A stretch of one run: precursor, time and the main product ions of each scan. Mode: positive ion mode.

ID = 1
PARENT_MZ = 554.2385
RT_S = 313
|m/z (Th)|Relative intensity (%)|
|---|---|
|163.1513|4|
|476.3303|3|
|500.2246|5|
|517.2128|5|
|518.2030|17|
|519.2048|6|
|520.2307|4|
|534.2133|4|
|536.2225|12|
|537.2496|4|
|538.2542|13|
|539.2570|7|
|552.2331|6|
|554.2430|100|

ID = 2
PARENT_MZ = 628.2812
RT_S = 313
|m/z (Th)|Relative intensity (%)|
|---|---|
|231.1180|3|
|321.0929|3|
|464.2445|3|
|464.2830|4|
|520.3098|3|
|522.2358|3|
|536.2347|3|
|538.2504|100|
|539.2551|18|
|540.2557|6|
|542.2581|3|
|556.2563|22|
|557.2648|14|
|560.2561|4|

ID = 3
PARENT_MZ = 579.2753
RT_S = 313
|m/z (Th)|Relative intensity (%)|
|---|---|
|136.0796|2|
|502.2241|3|
|520.2358|6|
|521.2415|3|
|538.2492|100|
|539.2516|30|
|540.2546|6|
|541.2482|3|
|554.2521|3|
|556.2590|26|
|557.2648|12|
|558.2573|3|
|577.2969|2|

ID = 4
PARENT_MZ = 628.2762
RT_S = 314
|m/z (Th)|Relative intensity (%)|
|---|---|
|131.0848|7|
|229.1118|6|
|438.2119|5|
|520.2504|7|
|538.2500|100|
|539.1804|5|
|539.2550|33|
|539.9628|5|
|540.2496|10|
|554.2498|10|
|556.2589|21|
|557.2612|5|
|558.2585|7|
|560.2596|6|

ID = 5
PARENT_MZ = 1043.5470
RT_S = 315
|m/z (Th)|Relative intensity (%)|
|---|---|
|136.0792|11|
|244.0878|11|
|464.2760|45|
|465.2827|23|
|500.2972|12|
|516.3047|10|
|522.2778|25|
|523.2761|22|
|538.2807|19|
|544.2642|100|
|545.2694|22|
|546.2664|18|
|560.2651|15|
|1024.5400|10|

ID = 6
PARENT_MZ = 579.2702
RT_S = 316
|m/z (Th)|Relative intensity (%)|
|---|---|
|120.0801|4|
|187.1532|2|
|502.2292|2|
|520.2421|6|
|538.1575|3|
|538.2485|100|
|539.2524|33|
|540.2451|9|
|554.2319|3|
|555.2365|2|
|556.2604|33|
|557.2584|7|
|558.2612|5|
|577.2795|4|

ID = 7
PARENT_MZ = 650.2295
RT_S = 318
|m/z (Th)|Relative intensity (%)|
|---|---|
|120.0834|7|
|152.0828|6|
|213.1583|8|
|243.1260|10|
|398.2127|6|
|398.2466|6|
|517.1907|7|
|552.2347|9|
|554.2442|100|
|555.2515|38|
|556.2378|19|
|557.2429|14|
|572.2617|13|
|590.4856|6|

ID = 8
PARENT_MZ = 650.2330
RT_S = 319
|m/z (Th)|Relative intensity (%)|
|---|---|
|192.0704|7|
|244.1402|8|
|475.2366|8|
|518.1957|7|
|535.1971|9|
|536.2370|8|
|539.2614|8|
|552.2288|12|
|554.2418|100|
|555.2441|48|
|556.2490|19|
|564.9741|7|
|572.2488|17|
|573.2636|8|

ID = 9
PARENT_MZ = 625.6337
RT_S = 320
|m/z (Th)|Relative intensity (%)|
|---|---|
|173.1091|4|
|185.1397|4|
|185.1649|4|
|197.1248|5|
|215.0632|6|
|348.1795|6|
|538.2477|42|
|539.2369|4|
|556.2664|14|
|557.2650|6|
|589.1819|4|
|622.0284|100|
|623.0261|54|
|624.0418|12|

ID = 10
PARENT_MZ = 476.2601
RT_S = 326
|m/z (Th)|Relative intensity (%)|
|---|---|
|147.1143|5|
|199.1453|6|
|259.1742|6|
|355.2630|100|
|356.2673|41|
|373.2766|11|
|429.2292|5|
|431.2751|11|
|432.2823|6|
|447.1895|6|
|447.2463|19|
|448.2466|9|
|465.2494|47|
|466.2568|21|

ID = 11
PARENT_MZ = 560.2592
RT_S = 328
|m/z (Th)|Relative intensity (%)|
|---|---|
|104.1112|7|
|159.1193|10|
|171.1196|8|
|172.1274|7|
|336.1505|7|
|337.2464|9|
|355.2618|7|
|453.2548|7|
|485.2538|7|
|485.7615|7|
|504.2142|9|
|554.2505|15|
|558.2384|11|
|560.2582|100|

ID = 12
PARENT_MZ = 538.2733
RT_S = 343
|m/z (Th)|Relative intensity (%)|
|---|---|
|148.0057|100|
|149.0094|9|
|149.9967|13|
|184.0753|15|
|185.0855|9|
|235.1301|9|
|359.2300|9|
|395.2494|33|
|413.2598|27|
|414.2526|11|
|484.2446|34|
|485.2465|14|
|502.2591|21|
|520.2463|19|

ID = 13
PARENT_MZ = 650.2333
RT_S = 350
|m/z (Th)|Relative intensity (%)|
|---|---|
|148.0062|7|
|177.0902|7|
|200.9321|7|
|247.0716|10|
|319.1582|7|
|451.1787|7|
|473.3293|8|
|474.3049|9|
|538.2557|8|
|554.2445|100|
|555.2432|24|
|556.2472|17|
|572.2481|8|
|573.2645|8|

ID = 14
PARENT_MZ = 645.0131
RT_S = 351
|m/z (Th)|Relative intensity (%)|
|---|---|
|120.0915|12|
|129.0988|13|
|178.0700|11|
|225.1558|11|
|241.0074|15|
|248.1006|13|
|291.1349|11|
|332.1856|12|
|347.2793|13|
|351.1381|12|
|554.2393|100|
|555.2420|27|
|572.2544|17|
|625.3831|13|

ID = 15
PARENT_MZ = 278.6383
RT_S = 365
|m/z (Th)|Relative intensity (%)|
|---|---|
|104.1112|22|
|124.9991|14|
|131.0059|12|
|136.9357|11|
|149.0131|11|
|172.9597|11|
|181.0268|9|
|184.0750|100|
|190.9626|18|
|203.9415|12|
|213.9250|9|
|216.9807|27|
|228.9823|11|
|240.0986|19|

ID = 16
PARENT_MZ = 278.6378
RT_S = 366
|m/z (Th)|Relative intensity (%)|
|---|---|
|86.1009|12|
|104.1119|44|
|105.0777|15|
|112.9952|34|
|125.0040|24|
|131.0043|20|
|149.0146|19|
|167.0262|17|
|172.9552|18|
|184.0759|100|
|190.9625|31|
|198.9688|22|
|216.9782|45|
|228.9787|28|

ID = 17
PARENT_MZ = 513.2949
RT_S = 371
|m/z (Th)|Relative intensity (%)|
|---|---|
|86.1022|5|
|104.1113|59|
|105.1134|2|
|146.9844|9|
|184.0765|3|
|311.2578|7|
|457.2312|100|
|458.2329|7|
|476.3130|5|

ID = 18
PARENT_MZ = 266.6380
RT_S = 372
|m/z (Th)|Relative intensity (%)|
|---|---|
|104.1108|38|
|112.9952|12|
|125.0013|22|
|131.0053|12|
|136.9333|14|
|149.0159|15|
|167.0250|15|
|172.9516|10|
|184.0755|100|
|185.0773|11|
|190.9635|42|
|216.9800|31|
|228.9767|10|
|246.9888|9|

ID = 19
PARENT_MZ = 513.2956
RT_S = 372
|m/z (Th)|Relative intensity (%)|
|---|---|
|104.1112|47|
|146.9839|9|
|184.0757|3|
|311.2563|5|
|457.2297|100|
|458.2335|9|
|476.3014|4|

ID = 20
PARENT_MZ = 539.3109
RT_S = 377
|m/z (Th)|Relative intensity (%)|
|---|---|
|86.1018|3|
|104.1110|11|
|146.9837|51|
|184.0747|12|
|240.0993|15|
|337.2719|43|
|338.2747|5|
|359.2533|9|
|371.1790|2|
|473.1923|2|
|483.2458|100|
|484.2500|8|
|503.1837|3|
|539.3108|5|

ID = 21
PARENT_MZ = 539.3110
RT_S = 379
|m/z (Th)|Relative intensity (%)|
|---|---|
|86.1012|5|
|104.1116|16|
|146.9840|88|
|164.9931|5|
|184.0748|96|
|240.1001|11|
|337.2715|57|
|338.2772|8|
|359.2557|5|
|361.2793|4|
|471.1543|3|
|473.1942|11|
|483.2451|100|
|484.2472|13|

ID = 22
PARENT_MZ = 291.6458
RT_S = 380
|m/z (Th)|Relative intensity (%)|
|---|---|
|86.1010|12|
|104.1111|18|
|125.0029|49|
|154.9435|9|
|162.9485|11|
|172.9537|10|
|180.9570|11|
|181.0278|23|
|184.0753|100|
|198.9677|13|
|201.0431|8|
|216.9787|42|
|228.9782|14|
|240.0998|30|

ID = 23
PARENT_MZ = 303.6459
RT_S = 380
|m/z (Th)|Relative intensity (%)|
|---|---|
|86.1043|16|
|104.1101|22|
|136.9339|14|
|150.0497|10|
|154.9457|12|
|172.9581|17|
|181.0300|15|
|184.0752|100|
|190.9642|40|
|198.9700|12|
|216.9784|17|
|228.9800|32|
|240.1014|32|
|284.2993|14|

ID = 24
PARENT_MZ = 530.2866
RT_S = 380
|m/z (Th)|Relative intensity (%)|
|---|---|
|104.1097|5|
|184.0745|100|
|185.0786|7|
|186.0794|4|
|240.1037|7|
|386.2747|10|
|387.2787|6|
|455.1900|9|
|471.1524|4|
|473.1967|60|
|474.2076|14|
|475.2002|5|
|483.2441|3|
|497.1977|6|

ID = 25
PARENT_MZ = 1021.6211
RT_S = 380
|m/z (Th)|Relative intensity (%)|
|---|---|
|184.0746|95|
|185.0772|7|
|478.2910|6|
|483.2468|3|
|500.2766|7|
|520.3408|15|
|521.3434|3|
|542.3204|35|
|543.3222|10|
|544.3392|100|
|545.3398|29|
|546.3400|3|
|568.3373|4|
|590.3199|6|

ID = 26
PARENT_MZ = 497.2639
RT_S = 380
|m/z (Th)|Relative intensity (%)|
|---|---|
|104.1103|4|
|120.9698|3|
|146.0006|2|
|184.0742|19|
|195.0018|4|
|337.2726|19|
|377.2647|4|
|439.2217|13|
|455.1885|5|
|457.2316|100|
|458.2314|7|
|473.1962|41|
|474.1985|9|
|475.2020|3|

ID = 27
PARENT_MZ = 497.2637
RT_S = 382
|m/z (Th)|Relative intensity (%)|
|---|---|
|104.1091|9|
|146.0006|4|
|184.0741|41|
|195.0028|4|
|280.1457|3|
|337.2672|11|
|439.2169|15|
|457.2326|100|
|464.2856|9|
|473.2008|16|
|474.2112|4|
|479.1888|4|
|494.3185|7|
|495.3211|6|

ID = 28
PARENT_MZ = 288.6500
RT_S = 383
|m/z (Th)|Relative intensity (%)|
|---|---|
|86.1015|17|
|95.0919|22|
|104.1111|36|
|125.0041|50|
|181.0275|15|
|184.0753|100|
|214.9401|52|
|216.9774|28|
|237.9925|39|
|240.1003|43|
|252.9582|13|
|256.0031|97|
|270.9652|21|
|274.0130|36|

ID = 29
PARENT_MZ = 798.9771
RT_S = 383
|m/z (Th)|Relative intensity (%)|
|---|---|
|104.1114|91|
|184.0744|11|
|483.2464|10|
|502.3299|5|
|520.3359|61|
|521.3398|19|
|539.3058|5|
|539.8182|4|
|542.3195|100|
|543.3227|29|
|544.3362|17|
|545.3405|5|
|566.3223|14|
|798.9763|13|

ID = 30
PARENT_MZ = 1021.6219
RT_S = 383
|m/z (Th)|Relative intensity (%)|
|---|---|
|104.1119|10|
|184.0744|9|
|502.3244|4|
|520.3371|100|
|521.3390|32|
|522.3431|6|
|542.3184|26|
|543.3221|8|
|544.3371|28|
|545.3387|8|
|546.3419|2|

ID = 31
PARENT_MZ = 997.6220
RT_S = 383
|m/z (Th)|Relative intensity (%)|
|---|---|
|104.1108|11|
|184.0735|8|
|520.3376|100|
|521.3412|23|
|522.3405|6|
|542.3093|4|
|568.3500|2|

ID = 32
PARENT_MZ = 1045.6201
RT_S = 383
|m/z (Th)|Relative intensity (%)|
|---|---|
|104.1110|16|
|184.0738|15|
|520.3380|100|
|521.3412|45|
|522.3433|21|
|542.3174|23|
|543.3256|9|
|544.3369|29|
|545.3428|10|
|566.3181|10|
|567.3212|4|
|568.3400|13|
|569.3420|5|
|1041.6709|9|

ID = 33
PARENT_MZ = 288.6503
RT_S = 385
|m/z (Th)|Relative intensity (%)|
|---|---|
|81.0758|14|
|102.0939|14|
|104.1111|59|
|125.0020|32|
|181.0243|19|
|184.0737|100|
|196.9338|16|
|214.9418|31|
|216.9801|14|
|228.9793|23|
|237.9939|22|
|240.0978|30|
|256.0039|30|
|274.0225|13|

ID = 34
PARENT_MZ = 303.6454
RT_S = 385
|m/z (Th)|Relative intensity (%)|
|---|---|
|86.1016|9|
|104.1121|28|
|112.9972|9|
|125.0035|21|
|136.9322|9|
|172.9556|11|
|180.9600|8|
|184.0744|100|
|190.9636|15|
|198.9712|25|
|216.9777|29|
|228.9758|18|
|240.0966|15|
|246.9899|10|

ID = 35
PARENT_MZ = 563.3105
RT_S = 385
|m/z (Th)|Relative intensity (%)|
|---|---|
|86.1015|3|
|104.1116|84|
|105.1134|4|
|146.9845|7|
|184.0746|12|
|240.1044|3|
|361.2725|3|
|473.1960|4|
|507.2470|100|
|508.2521|9|
|520.3352|3|
|521.1943|3|
|526.3325|3|
|563.3126|5|

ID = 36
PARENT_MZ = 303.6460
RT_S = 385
|m/z (Th)|Relative intensity (%)|
|---|---|
|104.1098|27|
|125.0058|14|
|136.9346|17|
|163.0195|9|
|167.0253|10|
|180.9635|12|
|181.0275|12|
|184.0725|100|
|190.9643|29|
|209.0539|10|
|216.9788|34|
|228.9851|10|
|240.1003|22|
|244.0286|9|

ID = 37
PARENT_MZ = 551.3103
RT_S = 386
|m/z (Th)|Relative intensity (%)|
|---|---|
|86.1003|13|
|104.1113|100|
|105.1150|14|
|184.0731|40|
|313.2723|20|
|343.1928|12|
|473.1951|10|
|502.3241|26|
|505.2300|27|
|507.2463|11|
|520.3276|13|
|526.3265|16|
|534.2386|12|
|544.3328|13|

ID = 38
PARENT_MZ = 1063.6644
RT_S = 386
|m/z (Th)|Relative intensity (%)|
|---|---|
|104.1103|41|
|184.0762|23|
|483.2436|9|
|520.3382|63|
|521.3453|20|
|542.3184|100|
|543.3231|32|
|544.3361|48|
|545.3422|16|
|566.3179|8|
|590.3226|8|
|591.3246|7|
|1061.6555|17|
|1063.6693|12|

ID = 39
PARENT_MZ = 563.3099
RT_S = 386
|m/z (Th)|Relative intensity (%)|
|---|---|
|104.1110|88|
|146.9830|6|
|184.0744|16|
|240.0979|3|
|313.2713|6|
|337.2669|4|
|383.2577|5|
|473.2005|9|
|497.1955|3|
|503.1900|5|
|507.2480|100|
|508.2536|11|
|520.3400|4|
|550.3285|3|

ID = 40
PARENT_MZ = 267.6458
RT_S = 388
|m/z (Th)|Relative intensity (%)|
|---|---|
|86.1008|14|
|104.1107|10|
|112.9931|5|
|125.0028|28|
|149.0140|7|
|154.9451|5|
|166.0662|6|
|181.0277|15|
|184.0742|100|
|185.0766|5|
|190.9637|10|
|198.9685|12|
|216.9791|32|
|240.0964|15|

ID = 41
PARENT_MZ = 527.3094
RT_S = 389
|m/z (Th)|Relative intensity (%)|
|---|---|
|104.1114|100|
|146.9852|15|
|184.0744|79|
|240.0999|33|
|313.2743|30|
|337.2739|20|
|385.2733|18|
|387.2885|12|
|469.2610|18|
|471.2459|20|
|473.1979|17|
|483.2462|13|
|496.3365|12|
|502.3300|10|

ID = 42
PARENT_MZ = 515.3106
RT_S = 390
|m/z (Th)|Relative intensity (%)|
|---|---|
|86.1010|4|
|104.1115|13|
|146.9840|84|
|184.0745|8|
|239.2375|2|
|240.1002|16|
|257.2453|2|
|313.2721|69|
|314.2772|7|
|335.2505|2|
|459.2462|100|
|460.2497|5|
|478.2594|3|
|515.3160|3|

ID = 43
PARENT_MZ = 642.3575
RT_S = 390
|m/z (Th)|Relative intensity (%)|
|---|---|
|122.0630|10|
|140.0727|11|
|152.0735|21|
|188.0933|40|
|189.0944|5|
|206.1010|11|
|220.0385|13|
|294.0723|8|
|339.2880|100|
|340.2900|20|
|540.3071|8|
|558.3156|24|
|559.3182|6|
|606.3441|4|

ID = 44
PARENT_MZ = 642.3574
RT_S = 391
|m/z (Th)|Relative intensity (%)|
|---|---|
|122.0634|10|
|134.0627|5|
|140.0723|11|
|152.0724|18|
|170.0834|6|
|188.0929|41|
|206.1034|10|
|220.0373|12|
|294.0758|7|
|339.2884|100|
|340.2917|22|
|540.3073|8|
|558.3192|19|
|559.3157|4|

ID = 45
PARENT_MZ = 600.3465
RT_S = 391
|m/z (Th)|Relative intensity (%)|
|---|---|
|104.1106|10|
|106.0663|7|
|122.0624|32|
|134.0630|10|
|140.0731|15|
|152.0721|34|
|184.0742|17|
|188.0927|100|
|206.1021|17|
|220.0384|38|
|276.0626|46|
|498.2983|8|
|516.3047|55|
|517.3104|17|

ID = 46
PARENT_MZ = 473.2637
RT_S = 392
|m/z (Th)|Relative intensity (%)|
|---|---|
|145.9995|2|
|195.0029|3|
|308.9402|3|
|313.2725|25|
|314.2736|3|
|353.2666|3|
|364.9731|2|
|415.2210|12|
|433.2308|100|
|434.2346|4|
|449.1950|8|
|450.2010|3|
|467.2069|8|

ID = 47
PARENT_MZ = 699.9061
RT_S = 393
|m/z (Th)|Relative intensity (%)|
|---|---|
|184.0781|15|
|216.0642|4|
|282.2851|5|
|313.2735|56|
|314.2742|14|
|393.2374|10|
|436.2827|21|
|437.2881|9|
|454.2912|100|
|455.2925|25|
|456.3048|6|
|476.2676|12|
|477.2738|6|
|488.2501|3|

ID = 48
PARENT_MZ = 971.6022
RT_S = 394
|m/z (Th)|Relative intensity (%)|
|---|---|
|104.1111|17|
|184.0734|7|
|459.2436|7|
|496.3369|34|
|497.3381|8|
|518.2275|2|
|518.3176|100|
|519.3219|29|
|520.3271|7|

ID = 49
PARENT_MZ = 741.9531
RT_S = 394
|m/z (Th)|Relative intensity (%)|
|---|---|
|104.1107|30|
|105.1153|3|
|184.0731|15|
|313.2673|2|
|478.3291|3|
|496.3367|100|
|497.3396|31|
|498.3474|6|
|518.3155|18|
|519.3217|2|

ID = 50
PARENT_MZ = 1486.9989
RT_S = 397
|m/z (Th)|Relative intensity (%)|
|---|---|
|104.1127|18|
|496.3413|49|
|497.3381|5|
|498.3378|6|
|975.6479|6|
|991.6771|100|
|992.6785|57|
|993.6858|11|
|1013.6799|8|
|1014.6654|7|
|1015.6626|7|
|1259.3196|8|
|1480.9194|9|
|1486.9863|24|

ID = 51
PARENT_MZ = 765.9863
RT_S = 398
|m/z (Th)|Relative intensity (%)|
|---|---|
|104.1109|43|
|184.0740|6|
|459.2471|10|
|496.3366|28|
|497.3411|6|
|515.3118|5|
|515.8166|4|
|518.3187|100|
|519.3248|25|
|520.3276|4|
|522.3459|3|
|762.9772|8|
|763.4812|10|
|763.9764|4|

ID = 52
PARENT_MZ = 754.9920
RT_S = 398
|m/z (Th)|Relative intensity (%)|
|---|---|
|104.1107|29|
|184.0740|17|
|459.2444|9|
|478.3318|2|
|479.3290|2|
|496.3382|100|
|497.3417|24|
|498.3420|7|
|518.3195|95|
|519.3245|25|
|520.3245|7|
|522.3533|6|

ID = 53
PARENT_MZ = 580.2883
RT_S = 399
|m/z (Th)|Relative intensity (%)|
|---|---|
|104.1113|100|
|125.0003|9|
|180.9581|9|
|184.0744|45|
|216.9809|49|
|254.9922|11|
|276.0639|10|
|437.1918|23|
|449.2013|14|
|450.1926|8|
|459.2141|10|
|475.2095|10|
|478.2561|13|
|534.2814|10|

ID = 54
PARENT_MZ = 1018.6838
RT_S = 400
|m/z (Th)|Relative intensity (%)|
|---|---|
|104.1112|29|
|184.0748|41|
|459.2444|11|
|496.3374|100|
|497.3406|24|
|518.3197|81|
|519.3237|53|
|520.3288|20|
|522.3542|49|
|523.3576|13|
|1014.6609|15|
|1015.6648|13|
|1016.6606|6|
|1018.6929|15|

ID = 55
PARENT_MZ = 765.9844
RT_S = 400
|m/z (Th)|Relative intensity (%)|
|---|---|
|104.1113|66|
|105.1152|4|
|184.0737|25|
|459.2438|10|
|478.3293|3|
|496.3375|42|
|497.3396|13|
|515.8040|4|
|518.3186|100|
|519.3237|26|
|520.3286|5|
|522.3533|8|
|544.3436|4|
|763.4807|3|

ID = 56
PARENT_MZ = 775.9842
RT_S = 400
|m/z (Th)|Relative intensity (%)|
|---|---|
|104.1121|86|
|184.0761|26|
|185.0797|13|
|478.3272|13|
|496.3389|60|
|497.3411|15|
|498.3351|7|
|515.3179|8|
|518.3181|100|
|519.3245|29|
|522.3584|11|
|544.3395|24|
|629.1225|7|
|775.9830|9|

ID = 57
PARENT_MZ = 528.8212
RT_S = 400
|m/z (Th)|Relative intensity (%)|
|---|---|
|104.1110|100|
|184.0741|47|
|185.0791|10|
|195.0052|33|
|240.0984|19|
|241.1029|12|
|269.0335|10|
|313.2721|15|
|337.2711|55|
|338.2757|17|
|339.2926|11|
|459.2580|14|
|478.3307|11|
|496.3358|17|

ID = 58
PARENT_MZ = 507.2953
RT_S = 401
|m/z (Th)|Relative intensity (%)|
|---|---|
|104.1115|57|
|184.0742|79|
|313.2711|8|
|337.2714|53|
|338.2736|7|
|339.2888|11|
|457.2010|12|
|475.2116|100|
|476.2151|24|
|478.3286|18|
|479.3293|7|
|493.2224|9|
|496.3383|48|
|497.3396|17|

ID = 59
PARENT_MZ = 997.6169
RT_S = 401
|m/z (Th)|Relative intensity (%)|
|---|---|
|104.1116|11|
|184.0737|11|
|339.2898|7|
|459.2487|8|
|480.3086|13|
|481.3097|3|
|496.3387|40|
|497.3435|14|
|498.3464|3|
|502.2904|3|
|518.3198|100|
|519.3221|24|
|520.3309|7|
|522.3539|8|

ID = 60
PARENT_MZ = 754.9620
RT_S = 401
|m/z (Th)|Relative intensity (%)|
|---|---|
|104.1110|23|
|105.1134|3|
|184.0711|13|
|339.2911|8|
|459.2512|4|
|462.2981|3|
|478.3231|4|
|480.3097|16|
|481.3113|6|
|496.3380|100|
|497.3426|28|
|498.3434|3|
|518.3179|26|
|519.3295|7|

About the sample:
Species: Mus musculus
MS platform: maXis 4G
Treatment: PLT bile acid gavage
Material: duodenum
Extract: methanol-water (7:3)
Dataset: Bile acids gavage experiment
